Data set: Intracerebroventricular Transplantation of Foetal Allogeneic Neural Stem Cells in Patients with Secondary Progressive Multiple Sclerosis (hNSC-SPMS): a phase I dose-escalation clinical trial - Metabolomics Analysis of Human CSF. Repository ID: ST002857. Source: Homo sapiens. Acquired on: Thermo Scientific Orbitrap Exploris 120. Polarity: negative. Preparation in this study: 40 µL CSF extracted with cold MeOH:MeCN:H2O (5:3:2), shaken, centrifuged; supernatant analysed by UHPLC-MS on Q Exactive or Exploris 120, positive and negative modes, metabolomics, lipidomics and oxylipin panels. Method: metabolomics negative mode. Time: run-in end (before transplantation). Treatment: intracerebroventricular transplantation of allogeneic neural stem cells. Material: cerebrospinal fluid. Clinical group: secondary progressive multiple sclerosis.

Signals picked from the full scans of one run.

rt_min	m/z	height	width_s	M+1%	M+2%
3.75	240.077	2.2e5	4	-	-
3.75	535.403	2.2e5	3	-	-
3.75	241.217	1.6e5	16	-	-
3.75	818.159	1.5e5	4	-	-
3.75	403.325	1.2e5	3	-	-
3.75	187.072	1.2e5	2	-	-
3.75	953.123	1.2e5	4	66	67
3.75	448.064	1.1e5	3	-	-
3.75	653.459	1.1e5	2	-	-
3.75	313.115	1.1e5	2	-	-
3.75	140.986	9.4e4	4	-	-
3.75	371.120	7.4e4	3	-	-
3.75	461.349	7.4e4	2	-	-
3.75	156.001	6.6e4	2	-	-
3.76	128.035	1.2e6	1	-	-
3.76	645.130	6.7e5	4	-	-
3.76	248.080	4.3e5	3	29	-
3.76	94.981	3.1e5	2	-	-
3.76	449.294	2.6e5	4	-	-
3.76	393.278	2.1e5	4	-	-
3.76	170.007	1.9e5	2	-	-
3.76	371.066	1.8e5	4	-	-
3.76	121.030	1.8e5	3	-	-
3.76	607.203	1.7e5	2	-	-
3.76	207.106	1.3e5	4	-	-
3.76	201.957	1.3e5	3	-	-
3.76	351.221	1.2e5	2	-	-
3.76	721.093	1.2e5	2	-	-
3.76	465.307	1.2e5	3	-	-
3.76	722.093	1.1e5	1	69	-
3.76	617.231	1.0e5	2	-	-
3.76	403.289	9.5e4	2	-	-
3.76	579.358	9.5e4	3	-	-
3.76	300.098	9.1e4	2	-	-
3.76	163.061	8.8e4	2	-	-
3.76	102.020	8.7e4	2	-	-
3.76	465.110	8.5e4	4	-	-
3.76	231.087	8.5e4	3	-	-
3.76	582.141	7.9e4	3	-	-
3.76	395.275	7.6e4	4	-	-
3.76	179.056	7.1e4	11	-	-
3.76	534.409	1.2e6	7	-	-
3.76	103.040	1.1e6	2	-	-
3.76	103.004	3.6e5	2	-	-
3.76	149.061	2.4e5	2	-	-
3.76	377.290	2.1e5	3	-	-
3.76	871.691	1.5e5	3	80	-
3.76	216.063	1.5e5	1	-	-
3.76	467.232	1.3e5	1	-	-
3.76	311.099	1.3e5	4	-	-
3.76	269.249	1.1e5	8	-	-
3.76	687.579	1.1e5	4	64	-
3.76	404.310	1.0e5	4	-	-
3.76	536.381	9.5e4	4	-	-
3.76	535.135	9.4e4	6	-	-
3.76	171.066	9.3e4	3	-	-
3.76	202.047	9.1e4	1	-	-
3.76	198.932	8.8e4	2	-	-
3.76	401.130	8.0e4	1	-	-
3.76	300.103	7.5e4	4	-	-
3.76	904.537	6.5e4	1	-	-
3.77	669.175	6.6e5	2	53	41
3.77	593.122	6.2e5	5	45	29
3.77	445.085	6.2e5	9	-	-
3.77	101.024	5.0e5	4	-	-
3.77	846.622	4.6e5	2	40	22
3.77	179.035	3.1e5	2	-	-
3.77	232.925	2.9e5	2	-	-
3.77	147.947	2.7e5	4	-	-
3.77	129.056	2.5e5	6	-	-
3.77	117.019	2.3e5	3	-	-
3.77	115.040	2.1e5	9	-	-
3.77	94.925	1.9e5	2	-	-
3.77	159.066	1.8e5	3	-	-
3.77	869.676	1.5e5	3	41	-
3.77	832.607	1.5e5	2	-	-
3.77	306.197	1.4e5	3	-	-
3.77	116.035	1.4e5	2	-	-
3.77	185.043	1.3e5	2	-	-
3.77	817.158	1.3e5	4	-	-
3.77	341.109	1.3e5	1	-	-
3.77	519.104	1.3e5	4	55	-
3.77	149.945	1.2e5	10	-	-
3.77	403.270	1.1e5	5	-	-
3.77	671.118	1.1e5	2	-	-
3.77	729.088	1.1e5	2	-	-
3.77	215.092	1.1e5	2	-	-
3.77	222.121	1.1e5	4	-	-
3.77	684.173	1.0e5	2	-	-
3.77	705.097	9.9e4	3	-	-
3.77	743.194	9.6e4	4	72	-
3.77	175.933	9.5e4	1	-	-
3.77	707.094	9.3e4	2	-	-
3.77	176.884	9.3e4	4	-	-
3.77	279.233	9.1e4	1	-	-
3.77	171.028	8.8e4	3	-	-
3.77	347.135	8.6e4	2	-	-
3.77	185.082	8.0e4	4	-	-
3.77	203.056	7.6e4	2	-	-
3.77	706.098	7.5e4	2	-	-
3.77	843.660	6.6e4	2	-	-
3.77	823.186	6.3e4	3	-	-
3.77	136.892	8.2e5	2	-	-
3.77	160.936	4.4e5	2	-	-
3.77	135.895	4.0e5	1	-	-
3.77	116.972	2.8e5	5	-	-
3.77	221.800	2.8e5	2	-	-
3.77	92.928	2.3e5	4	-	-
3.77	167.837	2.1e5	1	-	-
3.77	818.592	1.9e5	2	50	-
3.77	132.900	1.5e5	1	-	-
3.77	75.009	1.5e5	4	-	-
3.77	729.142	1.4e5	2	-	-
3.77	161.914	1.3e5	2	-	-
3.77	201.906	1.3e5	3	-	-
3.77	223.082	1.3e5	25	-	-
3.77	131.035	1.0e5	6	-	-
3.77	103.957	1.0e5	7	-	-
3.77	137.892	8.7e4	2	-	-
3.77	130.957	7.3e4	4	-	-
3.77	655.159	4.2e5	3	63	32
3.77	223.798	2.6e5	2	-	-
3.77	169.834	2.1e5	1	-	-
3.77	225.796	1.9e5	2	-	-
3.77	136.863	1.6e5	2	-	-
3.77	216.830	7.7e4	2	-	-
3.78	187.098	2.9e5	3	-	-
3.78	173.082	2.2e5	2	-	-
3.78	212.835	2.1e5	3	-	-
3.78	214.833	1.7e5	3	-	-
3.78	170.833	1.3e5	2	-	-
3.78	168.836	1.1e5	2	-	-
3.78	521.137	1.2e6	24	37	-
3.78	132.868	6.0e5	2	-	-
3.78	208.935	1.9e5	2	-	-
3.78	145.051	1.5e5	4	-	-
3.78	524.134	8.6e4	13	-	-
3.78	391.297	8.1e4	6	-	-
3.78	245.845	7.8e4	2	-	-
3.78	210.932	7.6e4	2	-	-
3.79	78.919	4.3e5	44	-	-
3.79	100.934	1.3e5	4	-	-
3.79	143.071	1.3e5	9	-	-
3.79	146.983	6.8e4	1	-	-
3.79	376.279	6.4e4	6	-	-
3.79	201.026	1.0e6	1	6	15
3.79	234.976	6.4e5	2	4	35
3.79	217.003	5.4e5	1	-	-
3.79	235.974	3.5e5	2	-	-
3.79	146.966	3.3e5	1	-	-
3.79	187.010	2.0e5	1	-	-
3.79	119.947	1.8e5	2	-	-
3.79	174.002	1.6e5	1	-	-
3.79	305.023	1.6e5	1	-	-
3.79	202.026	1.3e5	1	-	-
3.79	202.987	9.8e4	2	-	-
3.79	291.008	9.0e4	1	-	-
3.79	209.004	7.3e4	2	-	-
3.79	247.843	7.1e4	2	-	-
3.80	156.991	3.6e5	2	-	-
3.80	272.883	1.7e5	2	-	-
3.80	142.975	6.8e4	2	-	-
3.80	286.912	6.6e4	1	-	-
3.80	196.901	6.0e5	2	-	-
3.80	171.103	3.2e5	3	-	-
3.80	157.087	2.4e5	6	-	-
3.80	185.118	1.3e5	3	-	-
3.80	297.244	1.2e5	7	-	-
3.81	118.924	5.1e5	1	-	-
3.81	122.970	2.0e5	1	-	-
3.81	242.176	1.3e5	1	-	-
3.81	174.954	1.0e5	2	-	-
3.81	199.134	6.6e4	2	-	-
3.81	100.968	6.4e4	2	-	-
3.81	98.972	8.8e5	2	-	-
3.81	180.941	3.8e5	1	-	-
3.81	278.870	3.7e5	1	21	-
3.81	176.949	3.1e5	2	-	-
3.81	96.976	2.0e5	2	-	-
3.81	156.997	1.6e5	2	-	-
3.81	311.169	1.5e5	1	-	-
3.81	213.150	1.5e5	1	-	-
3.81	202.929	1.4e5	1	-	-
3.81	158.993	1.4e5	2	-	-
3.81	137.892	1.3e5	3	-	-
3.81	122.072	1.2e5	3	-	-
3.81	240.908	1.0e5	2	-	-
3.81	436.821	1.0e5	1	-	-
3.81	161.914	8.6e4	1	-	-
3.81	416.814	8.0e4	1	-	-
3.81	320.880	7.5e4	1	-	-
3.81	176.901	6.7e4	2	-	-
3.81	228.125	6.5e4	2	-	-
3.81	129.092	6.4e4	4	-	-
3.82	96.960	1.3e6	2	-	-
3.82	136.892	1.2e6	5	-	-
3.82	178.945	5.3e5	2	-	-
3.82	135.895	4.1e5	3	-	-
3.82	132.900	2.0e5	3	-	-
3.82	356.848	1.6e5	2	27	37
3.82	216.909	1.2e5	1	-	-
3.82	316.890	1.2e5	2	-	-
3.82	372.862	1.0e5	1	-	-
3.82	196.885	9.5e4	1	-	-
3.82	143.108	9.2e4	8	-	-
3.82	292.900	9.1e4	2	-	-
3.82	260.873	9.1e4	1	-	-
3.82	318.885	8.7e4	1	-	-
3.82	238.892	8.3e4	2	-	-
3.82	244.939	7.1e4	2	-	-
3.82	158.925	7.0e4	2	-	-
3.82	236.878	6.7e4	5	-	-
3.82	157.123	4.3e5	3	9	-
3.82	236.916	2.9e5	2	-	-
3.82	238.912	2.5e5	2	-	-
3.82	290.903	1.6e5	2	-	-
3.82	337.796	9.9e4	3	-	-
3.82	317.922	6.8e4	2	-	-
3.82	325.184	6.6e4	2	-	-
3.82	257.176	5.2e5	1	-	-
3.82	88.988	3.5e5	6	-	-
3.82	352.856	2.4e5	2	24	102
3.82	340.796	1.5e5	3	-	-
3.82	334.797	9.6e4	2	-	-
3.82	338.795	9.1e4	3	-	-
3.82	158.893	7.3e4	4	-	-
3.82	173.009	6.9e4	3	-	-
3.82	339.796	6.4e4	2	-	-
3.82	336.796	6.3e4	1	-	-
3.83	240.871	2.7e5	8	-	-
3.83	274.879	2.7e5	3	-	-
3.83	255.197	8.3e4	2	-	-
3.83	171.139	4.6e5	2	9	-
3.83	237.871	1.7e5	8	-	-
3.84	114.936	5.1e5	3	-	-
3.84	101.024	4.5e5	7	-	-
3.84	132.929	1.8e5	6	-	-
3.84	118.927	1.8e5	4	-	-
3.84	234.872	1.4e5	6	-	-
3.84	271.228	1.3e5	2	-	-
3.84	242.873	1.1e5	4	-	-
3.84	239.871	1.0e5	6	-	-
3.84	339.003	9.9e4	11	-	-
3.84	205.867	9.4e4	4	-	-
3.84	203.869	8.4e4	4	-	-
3.84	238.870	1.9e5	8	-	-
3.84	185.155	1.3e5	3	-	-
3.84	236.870	9.7e4	8	-	-
3.85	172.958	2.4e5	8	-	-
3.85	269.212	1.8e5	6	20	-
3.85	155.002	6.9e5	16	-	-
3.85	114.936	5.6e5	3	-	-
3.85	130.931	3.9e5	6	-	-
3.85	116.934	2.5e5	8	-	-
3.86	204.971	1.0e5	3	-	-
3.86	133.014	7.0e4	19	-	-
3.86	328.984	6.3e4	7	-	-
3.86	199.170	2.0e5	2	-	-
3.86	222.937	6.7e4	11	-	-
3.87	195.906	7.2e5	14	-	-
3.87	272.883	5.6e5	11	-	-
3.87	192.911	2.5e5	7	-	-
3.87	273.883	1.3e5	10	-	-
3.87	314.082	1.1e5	6	-	-
3.88	383.190	3.2e5	3	16	-
3.88	329.270	9.7e4	2	25	-
3.88	176.895	8.9e4	9	-	-
3.89	225.186	1.2e5	2	20	-
3.89	379.252	7.2e4	2	-	-
3.89	213.186	1.3e5	3	16	-
3.90	227.202	2.5e5	18	-	-
3.91	65.015	3.9e5	25	-	-
3.91	220.914	1.2e5	43	-	-
3.91	106.041	7.3e4	2	-	-
3.91	103.004	1.8e5	8	-	-
3.93	120.032	2.3e5	3	-	-
3.93	118.927	1.9e5	20	-	-
3.93	196.910	6.8e4	13	-	-
3.94	166.040	2.5e5	26	-	-
3.95	389.077	1.0e5	29	-	-
3.97	161.100	1.2e5	15	-	-
3.99	294.831	1.4e5	9	-	-
3.99	106.041	8.3e4	1	-	-
4.00	217.854	1.0e5	10	-	-
4.00	96.970	3.4e5	24	-	-
4.01	216.854	4.3e5	10	-	-
4.01	191.020	2.7e5	16	-	-
4.01	78.959	8.9e4	19	-	-
4.02	256.846	2.1e5	16	-	-
4.03	314.082	9.1e4	21	-	-
4.03	196.895	6.9e4	11	-	-
4.12	167.038	1.4e5	6	-	-
4.17	270.942	1.2e5	7	-	-
4.17	100.986	1.2e5	9	-	-
4.17	162.960	8.2e4	12	-	-
4.17	328.984	7.0e4	10	-	-
4.17	434.949	6.4e4	6	-	-
4.17	182.989	6.3e4	11	-	-
4.17	204.971	2.7e5	15	-	-
4.17	246.981	2.2e5	14	-	-
4.17	116.972	2.1e5	3	-	-
4.17	181.009	2.0e5	7	6	-
4.17	286.974	1.6e5	8	-	-
4.17	310.935	1.1e5	6	-	-
4.17	392.938	7.5e4	5	-	-
4.17	376.907	6.9e4	5	-	-
4.18	352.945	9.4e4	7	-	-
4.19	93.021	1.4e5	31	-	-
4.19	176.984	8.3e4	15	-	-
4.19	389.309	1.2e5	11	-	-
4.22	109.041	7.8e4	9	-	-
4.24	167.038	1.2e5	3	-	-
4.26	106.041	1.4e5	21	-	-
4.26	91.030	6.3e4	23	-	-
4.27	167.038	1.1e5	2	-	-
4.29	167.038	9.9e4	4	-	-
4.32	109.041	1.0e5	39	-	-
4.38	93.021	1.3e5	9	-	-
4.41	314.082	6.8e4	13	-	-
4.47	98.025	1.6e5	18	-	-
4.50	98.025	1.4e5	2	-	-
4.50	166.040	1.4e5	7	-	-
4.53	116.972	1.4e5	26	-	-
4.54	167.038	9.9e4	11	-	-
4.57	93.021	1.2e5	4	-	-
4.58	96.970	1.6e5	7	-	-
4.59	98.025	1.7e5	6	-	-
4.72	121.030	6.5e4	5	-	-
4.74	167.038	8.9e4	6	-	-
4.78	93.021	1.4e5	1	-	-
4.80	93.021	1.2e5	1	-	-
4.81	187.010	1.3e5	13	-	-
4.82	93.021	1.2e5	1	-	-
4.84	167.038	8.4e4	3	-	-
4.85	93.021	1.3e5	2	-	-
4.88	93.021	1.2e5	2	-	-
4.90	167.038	7.4e4	8	-	-
4.91	114.934	1.3e5	3	-	-
4.91	93.021	1.2e5	4	-	-
